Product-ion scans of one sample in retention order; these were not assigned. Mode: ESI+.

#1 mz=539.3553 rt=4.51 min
86.0976; 1000 | 87.1014; 57 | 131.1182; 63 | 155.0829; 45 | 183.0763; 88 | 199.1797; 214 | 227.1759; 107 | 244.2004; 35 | 268.1659; 234 | 269.1668; 39 | 289.1543; 37 | 296.1598; 671 | 297.1613; 103 | 381.2496; 526 | 382.2525; 127 | 409.2450; 671 | 410.2469; 154 | 522.3297; 41

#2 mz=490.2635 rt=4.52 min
137.0616; 21 | 147.0442; 224 | 149.0574; 32 | 161.0602; 34 | 194.0903; 57 | 237.1276; 20 | 289.1543; 19 | 293.1507; 35 | 307.1751; 106 | 308.1793; 18 | 311.1626; 136 | 312.1707; 26 | 329.1750; 288 | 330.1788; 52 | 331.1836; 21 | 392.2143; 20 | 488.2028; 28 | 490.2635; 1000

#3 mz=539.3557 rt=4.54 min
86.0976; 1000 | 87.1015; 46 | 131.1195; 43 | 155.0812; 66 | 163.0373; 45 | 183.0781; 57 | 199.1801; 176 | 227.1766; 86 | 268.1643; 205 | 296.1596; 454 | 297.1610; 142 | 381.2491; 367 | 382.2513; 83 | 409.2435; 354 | 410.2487; 97 | 536.2756; 47 | 537.2015; 74 | 537.2886; 40

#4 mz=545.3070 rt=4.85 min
151.1231; 198 | 163.0393; 56 | 177.0566; 23 | 183.1493; 40 | 194.1145; 22 | 207.1130; 1000 | 208.1151; 129 | 211.1460; 52 | 226.1178; 524 | 227.1214; 82 | 283.1041; 23 | 292.2047; 60 | 320.1950; 25 | 339.2026; 309 | 340.2065; 41 | 542.1992; 34 | 543.1930; 61 | 543.2210; 62

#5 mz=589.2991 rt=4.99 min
86.0979; 69 | 120.0817; 71 | 136.0773; 79 | 137.0610; 87 | 163.0382; 89 | 177.0527; 91 | 245.1315; 78 | 287.1087; 94 | 293.1516; 65 | 329.1706; 60 | 335.1532; 62 | 558.0167; 63 | 586.2323; 100 | 586.2847; 116 | 586.3249; 80 | 587.2138; 180 | 587.3190; 119 | 589.2949; 1000

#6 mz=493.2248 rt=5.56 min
120.0795; 124 | 137.0624; 46 | 151.0728; 55 | 179.0354; 117 | 191.0746; 38 | 205.0452; 50 | 205.1320; 38 | 253.1554; 37 | 270.1127; 53 | 325.1044; 188 | 414.1511; 37 | 451.2191; 104 | 475.2088; 106 | 490.1471; 50 | 490.1808; 44 | 491.1501; 42 | 491.2037; 50 | 493.2219; 1000

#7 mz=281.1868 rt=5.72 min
84.0833; 41 | 125.0738; 35 | 142.1211; 34 | 144.0798; 88 | 152.0925; 108 | 167.1187; 580 | 168.1230; 78 | 193.1290; 39 | 194.1410; 66 | 209.1635; 748 | 210.0999; 39 | 210.1671; 99 | 235.1797; 93 | 237.0958; 34 | 254.0823; 52 | 266.1644; 114 | 279.1499; 89 | 281.1859; 1000

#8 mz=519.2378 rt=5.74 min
163.0394; 39 | 165.0177; 30 | 177.0540; 102 | 203.0695; 304 | 204.0733; 43 | 205.0494; 322 | 206.0533; 42 | 207.0629; 35 | 223.0605; 97 | 231.0624; 36 | 269.0795; 54 | 283.0954; 35 | 351.1216; 70 | 369.1317; 38 | 501.2258; 103 | 502.2336; 48 | 517.1735; 32 | 519.2382; 1000

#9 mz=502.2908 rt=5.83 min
86.0974; 94 | 119.0497; 98 | 120.0801; 64 | 136.0755; 1000 | 137.0803; 97 | 145.1034; 60 | 198.1470; 115 | 203.1033; 57 | 204.0647; 64 | 211.1414; 72 | 246.1245; 53 | 366.7005; 54 | 400.2225; 89 | 499.1938; 56 | 499.2734; 76 | 500.1638; 80

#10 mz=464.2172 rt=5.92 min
136.0748; 138 | 151.0788; 43 | 181.0900; 41 | 182.0821; 53 | 187.0376; 43 | 187.0863; 1000 | 188.0880; 206 | 190.0909; 41 | 199.0842; 42 | 229.0831; 46 | 246.1505; 56 | 255.1531; 136 | 283.2058; 48 | 461.1647; 44 | 461.2801; 59 | 462.1919; 104 | 462.2469; 52 | 464.2189; 378

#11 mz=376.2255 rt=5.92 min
81.0346; 112 | 95.0497; 141 | 105.0685; 120 | 120.0829; 178 | 133.0675; 141 | 147.0819; 94 | 147.1148; 430 | 173.0913; 117 | 199.1028; 95 | 213.0937; 96 | 281.1913; 194 | 295.1081; 92 | 296.1070; 100 | 332.1459; 105 | 349.1151; 105 | 374.1411; 122 | 376.2257; 1000

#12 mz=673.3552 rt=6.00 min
120.0813; 53 | 294.1163; 51 | 337.1149; 50 | 352.1547; 52 | 371.1649; 74 | 399.2143; 150 | 670.2507; 96 | 670.3385; 108 | 671.2050; 73 | 671.3300; 105 | 671.4003; 53 | 673.3551; 1000

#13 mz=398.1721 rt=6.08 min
96.0432; 57 | 149.0584; 61 | 152.0692; 180 | 189.0910; 55 | 201.1027; 703 | 202.1043; 71 | 213.0974; 58 | 225.1015; 159 | 253.0966; 318 | 254.1001; 108 | 267.1275; 51 | 281.0895; 107 | 287.1418; 57 | 298.1165; 185 | 352.1642; 810 | 353.1719; 178 | 396.1491; 68 | 398.1712; 1000

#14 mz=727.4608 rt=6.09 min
72.0833; 71 | 157.1338; 117 | 185.1285; 85 | 245.1852; 89 | 285.1811; 41 | 295.1652; 217 | 296.1667; 41 | 313.1754; 489 | 314.1794; 67 | 316.2209; 41 | 384.2495; 110 | 394.2343; 620 | 395.2362; 150 | 412.2446; 1000 | 413.2474; 236 | 483.2821; 755 | 484.2850; 196 | 596.3660; 81

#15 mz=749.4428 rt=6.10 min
394.2354; 18 | 412.2425; 14 | 413.2444; 11 | 483.2794; 13 | 484.2818; 17 | 523.2780; 26 | 590.3522; 22 | 592.3517; 11 | 596.3419; 10 | 618.3495; 13 | 636.3561; 124 | 637.3621; 57 | 638.3641; 15 | 705.4086; 16 | 731.4380; 17 | 747.2584; 11 | 747.3232; 12 | 749.4416; 1000

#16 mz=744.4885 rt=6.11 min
157.1333; 72 | 185.1278; 154 | 230.2502; 97 | 295.1614; 205 | 313.1763; 365 | 384.2487; 72 | 394.2332; 456 | 395.2357; 149 | 412.2448; 768 | 413.2466; 130 | 483.2834; 1000 | 484.2800; 182 | 485.2894; 122 | 596.3612; 99 | 636.3581; 178 | 705.4155; 87 | 741.4028; 79 | 742.2802; 97

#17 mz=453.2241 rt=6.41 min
160.0719; 54 | 182.1189; 67 | 277.1286; 39 | 308.1282; 43 | 451.2401; 71 | 453.2245; 1000

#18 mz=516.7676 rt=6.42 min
86.0977; 46 | 160.0772; 70 | 184.0733; 1000 | 219.0626; 49 | 303.6670; 46 | 351.1205; 48 | 353.6742; 97 | 355.1927; 61 | 360.2112; 48 | 459.2421; 54 | 459.7426; 106 | 481.2518; 221 | 481.7527; 75 | 514.1978; 62 | 514.2659; 64 | 515.1788; 83 | 516.7684; 83

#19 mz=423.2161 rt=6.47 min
127.0380; 46 | 133.1020; 33 | 153.0200; 69 | 159.1178; 52 | 171.1183; 42 | 175.0727; 36 | 203.1109; 33 | 205.0485; 200 | 255.1048; 36 | 421.2407; 51 | 423.2155; 1000

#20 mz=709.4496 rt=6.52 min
72.0819; 52 | 155.1192; 30 | 157.1337; 81 | 171.1148; 70 | 183.1116; 57 | 185.1272; 96 | 245.1814; 35 | 254.1518; 46 | 295.1648; 625 | 296.1698; 80 | 366.2394; 68 | 366.2779; 27 | 394.2340; 1000 | 395.2349; 205 | 396.2381; 35 | 465.2706; 459 | 466.2749; 126 | 578.3563; 67

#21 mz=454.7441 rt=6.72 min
120.0811; 609 | 121.0824; 89 | 160.0750; 71 | 194.1161; 57 | 290.1743; 120 | 329.6949; 172 | 330.1933; 49 | 332.1882; 143 | 332.6928; 62 | 352.6978; 720 | 353.1991; 314 | 353.6997; 110 | 358.2070; 119 | 381.2088; 1000 | 381.7106; 503 | 382.2147; 151 | 432.2343; 53 | 454.7447; 359

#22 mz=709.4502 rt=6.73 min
127.1218; 40 | 184.0742; 30 | 366.1695; 35 | 366.2390; 1000 | 367.2418; 290 | 368.2371; 40 | 381.2141; 30 | 394.2315; 451 | 395.2377; 76 | 396.2385; 29 | 465.2701; 451 | 466.2745; 169 | 467.2821; 28 | 578.3554; 108 | 707.2976; 28 | 707.3682; 41

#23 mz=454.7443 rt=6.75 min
120.0806; 444 | 160.0754; 214 | 256.1419; 59 | 290.1761; 78 | 304.1844; 52 | 329.6955; 147 | 332.1907; 66 | 338.7014; 57 | 349.1823; 52 | 352.6973; 632 | 353.2018; 222 | 358.2050; 207 | 358.7081; 108 | 381.2098; 1000 | 381.7101; 416 | 382.2131; 82 | 431.7413; 48 | 454.7415; 312

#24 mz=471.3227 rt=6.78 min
121.1019; 40 | 132.0816; 21 | 145.1012; 23 | 146.0567; 20 | 148.0772; 25 | 160.0756; 1000 | 161.0794; 104 | 177.0987; 50 | 409.2882; 22 | 435.3013; 33 | 436.2846; 32 | 453.3117; 113 | 454.3115; 60 | 469.2673; 27

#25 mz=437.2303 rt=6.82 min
137.0601; 55 | 160.0751; 148 | 161.0601; 167 | 284.1360; 58 | 435.2419; 43 | 437.2295; 1000

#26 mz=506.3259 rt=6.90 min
72.0828; 117 | 95.0863; 68 | 119.0898; 50 | 135.1184; 63 | 155.0094; 50 | 184.0727; 73 | 242.1248; 45 | 263.2385; 47 | 337.2728; 1000 | 338.2780; 210 | 472.2362; 70 | 503.2851; 48 | 504.2528; 57 | 506.3253; 72

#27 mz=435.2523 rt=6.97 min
119.0512; 64 | 137.0270; 95 | 137.0592; 1000 | 138.0621; 223 | 147.0807; 91 | 157.0447; 63 | 173.1318; 67 | 175.0732; 89 | 217.0839; 396 | 218.0902; 64 | 225.1616; 65 | 229.1624; 63 | 237.1615; 80 | 252.1924; 63 | 321.1454; 76 | 365.1623; 78 | 417.2402; 122 | 435.2508; 313

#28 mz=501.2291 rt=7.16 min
160.0773; 223 | 161.0786; 96 | 189.0819; 57 | 231.0665; 87 | 297.1824; 52 | 351.1214; 51 | 480.3301; 62 | 483.2208; 50 | 499.2357; 63 | 499.2970; 94 | 501.2257; 1000

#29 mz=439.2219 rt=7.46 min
160.0756; 28 | 176.9926; 309 | 439.2216; 1000

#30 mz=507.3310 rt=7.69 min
136.0619; 40 | 447.2210; 41 | 505.2808; 49 | 505.3400; 97 | 507.3300; 1000

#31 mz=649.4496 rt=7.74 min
346.2728; 43 | 646.3612; 19 | 647.3156; 18 | 647.3635; 21 | 649.4497; 1000

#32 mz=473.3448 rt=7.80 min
136.9335; 62 | 154.9423; 59 | 160.0756; 228 | 190.9642; 79 | 192.9586; 42 | 228.9777; 90 | 393.1689; 47 | 449.2000; 143 | 467.2072; 139 | 473.3450; 1000

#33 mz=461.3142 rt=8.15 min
89.0604; 34 | 133.0862; 27 | 199.1108; 19 | 311.1992; 21 | 461.3128; 1000

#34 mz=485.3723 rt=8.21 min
160.0746; 1000 | 161.0805; 155 | 177.1025; 89 | 335.1941; 54 | 467.3614; 92 | 468.3448; 92

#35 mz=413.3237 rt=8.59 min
337.2049; 187 | 413.3238; 1000

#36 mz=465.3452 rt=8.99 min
160.0773; 40 | 422.3397; 73 | 423.3427; 33 | 450.3352; 120 | 451.3413; 29 | 465.3452; 1000

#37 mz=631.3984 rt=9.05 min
160.0731; 37 | 631.3958; 1000

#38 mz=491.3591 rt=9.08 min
160.0746; 40 | 489.3384; 17 | 491.3612; 1000

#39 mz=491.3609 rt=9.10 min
160.0743; 177 | 184.0701; 115 | 270.3151; 88 | 491.3601; 1000

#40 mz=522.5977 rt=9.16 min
270.3147; 36 | 520.5814; 17 | 522.5972; 1000

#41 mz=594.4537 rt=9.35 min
133.1028; 23 | 145.0652; 1000 | 146.0679; 129 | 277.1566; 148 | 296.1986; 39 | 336.1972; 27 | 594.4528; 193

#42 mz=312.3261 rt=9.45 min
310.3087; 1000 | 312.3276; 325

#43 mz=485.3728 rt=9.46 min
134.0603; 37 | 146.0594; 112 | 160.0753; 241 | 161.0767; 37 | 162.0552; 379 | 163.0558; 42 | 173.0717; 161 | 174.0540; 606 | 175.0598; 36 | 175.0838; 44 | 176.0703; 75 | 191.0807; 1000 | 192.0847; 111 | 193.0951; 56 | 202.0865; 83 | 203.0492; 36 | 482.5281; 44 | 485.3713; 113

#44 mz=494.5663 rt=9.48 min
160.0785; 21 | 186.0900; 46 | 203.1207; 16 | 242.2843; 12 | 494.5677; 1000

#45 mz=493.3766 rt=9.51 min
160.0738; 11 | 242.2799; 9 | 270.3175; 7 | 493.3755; 1000

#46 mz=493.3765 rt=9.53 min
160.0739; 8 | 242.2831; 15 | 270.3179; 10 | 493.3754; 1000

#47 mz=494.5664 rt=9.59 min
160.0761; 309 | 161.0782; 20 | 177.1016; 13 | 184.0755; 10 | 185.0819; 8 | 242.2803; 15 | 270.3154; 9 | 336.3219; 14 | 450.3697; 74 | 451.3769; 27 | 452.3577; 8 | 478.3704; 110 | 479.3736; 25 | 480.3794; 16 | 494.5661; 1000

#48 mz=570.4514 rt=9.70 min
96.0453; 43 | 119.0859; 13 | 145.0647; 242 | 146.0649; 19 | 162.0889; 12 | 188.1070; 11 | 199.1474; 23 | 254.1535; 23 | 268.1672; 26 | 269.1764; 12 | 277.1558; 23 | 279.1725; 13 | 296.2003; 66 | 297.1960; 32 | 314.2126; 86 | 315.2177; 23 | 552.4387; 14 | 570.4519; 1000

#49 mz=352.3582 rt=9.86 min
83.0743; 67 | 100.0770; 239 | 310.3394; 49 | 352.3576; 1000

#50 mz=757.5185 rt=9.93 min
124.9977; 22 | 157.1007; 43 | 184.0728; 429 | 186.1262; 61 | 262.2501; 23 | 317.2471; 23 | 389.2484; 32 | 447.2997; 31 | 505.3269; 43 | 591.4244; 27 | 621.3983; 23 | 629.5204; 22 | 737.5043; 22 | 755.5261; 23 | 757.5186; 1000

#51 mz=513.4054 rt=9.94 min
146.0592; 33 | 148.0774; 21 | 160.0753; 357 | 161.0779; 35 | 175.0865; 217 | 176.0703; 332 | 177.0728; 33 | 190.0858; 26 | 191.0807; 25 | 193.0968; 204 | 202.0862; 1000 | 203.0880; 144 | 219.1123; 135 | 497.4102; 69 | 498.4099; 27 | 513.4072; 58

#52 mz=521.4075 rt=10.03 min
270.3132; 8 | 381.3278; 7 | 521.4084; 1000

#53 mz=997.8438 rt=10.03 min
160.0756; 405 | 161.0795; 50 | 177.1021; 186 | 178.1049; 23 | 482.3997; 41 | 499.4259; 1000 | 500.4298; 363 | 501.4334; 66

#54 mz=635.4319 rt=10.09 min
203.0541; 14 | 633.4357; 31 | 635.4280; 1000

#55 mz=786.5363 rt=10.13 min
117.0942; 19 | 124.9962; 19 | 184.0730; 902 | 185.0790; 58 | 389.2520; 33 | 505.3375; 24 | 563.3679; 25 | 621.4236; 39 | 659.5916; 23 | 679.4678; 21 | 737.5020; 25 | 786.5390; 1000

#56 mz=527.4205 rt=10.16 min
109.1015; 25 | 130.0671; 29 | 146.0624; 97 | 159.0911; 317 | 160.0746; 139 | 176.0695; 46 | 188.0710; 1000 | 189.0739; 93 | 202.0886; 27 | 205.0986; 250 | 207.0806; 20 | 216.1006; 84 | 340.3534; 49 | 523.6000; 35 | 524.6050; 302 | 525.6090; 53 | 527.4207; 23

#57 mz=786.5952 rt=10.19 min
184.0724; 1000 | 185.0777; 40 | 619.4335; 81 | 620.4291; 21 | 621.4150; 21 | 783.5054; 32 | 783.5797; 37 | 784.5203; 21

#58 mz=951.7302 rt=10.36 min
160.0749; 537 | 161.0764; 24 | 177.1040; 72 | 178.0984; 21 | 184.0726; 32 | 467.3564; 23 | 757.6260; 73 | 758.6251; 43 | 774.6520; 25 | 775.6363; 286 | 776.6375; 157 | 777.6475; 35 | 933.7216; 110 | 934.7215; 93 | 935.7230; 23 | 951.7313; 1000

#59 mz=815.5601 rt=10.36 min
99.0804; 27 | 175.1299; 18 | 184.0734; 308 | 186.1240; 20 | 284.8151; 19 | 389.2457; 21 | 447.2980; 21 | 505.3367; 35 | 563.3788; 28 | 621.4238; 23 | 622.4229; 19 | 631.5615; 23 | 679.4512; 17 | 795.5659; 21 | 812.6203; 30 | 813.4589; 24 | 813.6153; 22 | 815.5598; 1000

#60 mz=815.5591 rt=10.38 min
117.0906; 39 | 157.1207; 29 | 184.0726; 359 | 389.2071; 28 | 447.2938; 25 | 563.3760; 25 | 679.4521; 35 | 737.5012; 40 | 795.5207; 24 | 812.6025; 23 | 813.6335; 24 | 815.5579; 1000

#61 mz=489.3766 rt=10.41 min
160.0757; 1000 | 161.0790; 136 | 236.2618; 44

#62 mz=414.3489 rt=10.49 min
122.0694; 60 | 150.0667; 589 | 151.0751; 1000 | 152.0790; 166 | 153.0863; 52 | 163.0755; 67 | 165.0920; 65 | 177.0928; 67 | 191.1078; 272 | 192.1090; 66 | 205.1198; 77 | 414.3505; 333

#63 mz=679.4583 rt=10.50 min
205.0507; 28 | 219.0663; 13 | 255.0987; 11 | 405.2039; 12 | 548.4242; 12 | 563.4221; 17 | 677.4319; 35 | 679.4577; 1000

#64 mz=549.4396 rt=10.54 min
494.0048; 53 | 549.4390; 1000

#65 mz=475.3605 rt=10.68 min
115.0584; 47 | 160.0752; 1000 | 161.0792; 157 | 473.3347; 111

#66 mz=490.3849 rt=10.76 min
160.0759; 1000 | 161.0781; 148 | 177.1027; 27

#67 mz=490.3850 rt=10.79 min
160.0389; 24 | 160.0755; 1000 | 161.0792; 122 | 487.3699; 45 | 488.3698; 21

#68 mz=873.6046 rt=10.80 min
117.0898; 31 | 157.1079; 28 | 175.1307; 25 | 184.0700; 32 | 186.1240; 25 | 215.1427; 33 | 233.1765; 29 | 389.2499; 22 | 447.2928; 29 | 505.3389; 24 | 631.3982; 52 | 679.4612; 31 | 737.5035; 50 | 873.6047; 1000

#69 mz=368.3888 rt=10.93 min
203.0529; 49 | 324.3265; 102 | 368.3886; 1000

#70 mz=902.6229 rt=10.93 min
117.0878; 30 | 244.1634; 31 | 505.3401; 31 | 563.3870; 43 | 621.4117; 33 | 679.4563; 29 | 731.4623; 40 | 737.4956; 49 | 853.5919; 37 | 902.6251; 1000

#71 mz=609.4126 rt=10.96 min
203.0484; 25 | 380.2483; 36 | 447.2921; 29 | 505.3484; 29 | 609.4138; 1000

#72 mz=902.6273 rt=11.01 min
117.0918; 35 | 233.1743; 21 | 389.2575; 34 | 447.2957; 34 | 505.3399; 35 | 506.3339; 19 | 563.3687; 21 | 564.3834; 33 | 621.4199; 38 | 679.4454; 22 | 735.4865; 19 | 737.5070; 31 | 795.5439; 33 | 902.6217; 1000

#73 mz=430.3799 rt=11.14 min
136.0874; 47 | 137.0956; 41 | 149.0955; 25 | 152.0823; 22 | 163.1121; 23 | 164.0830; 396 | 165.0906; 1000 | 166.0948; 142 | 177.0910; 44 | 191.1055; 21 | 205.1228; 78 | 430.3804; 385

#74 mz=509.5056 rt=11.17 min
144.0806; 145 | 160.0720; 47 | 226.2168; 59 | 253.2631; 94 | 254.2058; 81 | 254.2472; 1000 | 255.2487; 244 | 271.2747; 263 | 281.2983; 144 | 282.2771; 960 | 283.2824; 271 | 299.3053; 249 | 300.3027; 63 | 310.3087; 58 | 507.3267; 96 | 509.5006; 70

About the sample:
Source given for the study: food metagenome
Acquired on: maXis
Sample: material: AA Kenyan coffee beans raw; method: dilution 1x; extract: ethanol
Data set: GFOP - Food - Plate16 fruit/veg
